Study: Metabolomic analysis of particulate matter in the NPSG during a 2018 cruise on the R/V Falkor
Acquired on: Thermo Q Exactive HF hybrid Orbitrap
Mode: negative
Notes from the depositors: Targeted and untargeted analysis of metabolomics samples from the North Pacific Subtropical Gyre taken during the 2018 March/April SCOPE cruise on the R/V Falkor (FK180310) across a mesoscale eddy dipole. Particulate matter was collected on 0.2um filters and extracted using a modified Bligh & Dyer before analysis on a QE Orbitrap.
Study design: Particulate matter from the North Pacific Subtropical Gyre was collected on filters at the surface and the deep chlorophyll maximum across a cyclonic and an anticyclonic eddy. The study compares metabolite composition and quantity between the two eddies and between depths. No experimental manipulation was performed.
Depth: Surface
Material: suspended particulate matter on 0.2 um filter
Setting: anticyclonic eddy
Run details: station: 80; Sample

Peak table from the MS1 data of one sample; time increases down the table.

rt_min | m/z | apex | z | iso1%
3.51 | 205.159 | 1.1e5 | - | -
3.53 | 130.040 | 4.6e5 | - | -
3.53 | 60.870 | 4.6e5 | - | -
3.53 | 105.045 | 3.9e5 | - | -
3.53 | 118.040 | 3.5e5 | - | -
3.53 | 133.051 | 2.6e5 | - | -
3.53 | 144.056 | 2.1e5 | - | -
3.53 | 83.049 | 1.7e5 | - | -
3.53 | 216.089 | 1.1e5 | - | -
3.53 | 93.008 | 9.4e4 | - | -
3.54 | 120.056 | 4.4e5 | - | -
3.54 | 148.051 | 3.9e5 | - | -
3.54 | 131.035 | 3.6e5 | - | -
3.54 | 171.067 | 3.2e5 | - | -
3.54 | 157.051 | 2.8e5 | - | -
3.54 | 95.024 | 1.6e5 | - | -
3.54 | 255.088 | 6.4e4 | - | -
3.56 | 214.080 | 7.6e4 | - | -
3.57 | 61.027 | 2.8e5 | - | -
3.57 | 186.006 | 2.1e5 | - | -
3.59 | 111.044 | 1.3e5 | - | -
3.60 | 311.169 | 1.4e5 | - | -
3.62 | 336.327 | 1.5e5 | - | -
3.62 | 117.091 | 7.8e4 | - | -
3.64 | 249.098 | 2.3e5 | - | -
3.64 | 227.316 | 1.7e5 | - | -
3.64 | 61.009 | 1.7e5 | - | -
3.64 | 200.173 | 1.4e5 | - | -
3.65 | 285.135 | 1.3e5 | - | -
3.65 | 117.055 | 1.2e5 | - | -
3.65 | 293.125 | 1.0e5 | - | -
3.65 | 225.113 | 8.0e4 | - | -
3.67 | 110.975 | 3.7e5 | - | -
3.67 | 89.023 | 1.1e5 | - | -
3.68 | 247.082 | 1.0e5 | - | -
3.70 | 199.097 | 1.3e5 | - | -
3.70 | 213.073 | 1.1e5 | - | -
3.70 | 213.113 | 9.8e4 | - | -
3.71 | 60.979 | 1.7e5 | - | -
3.71 | 301.166 | 1.0e5 | - | -
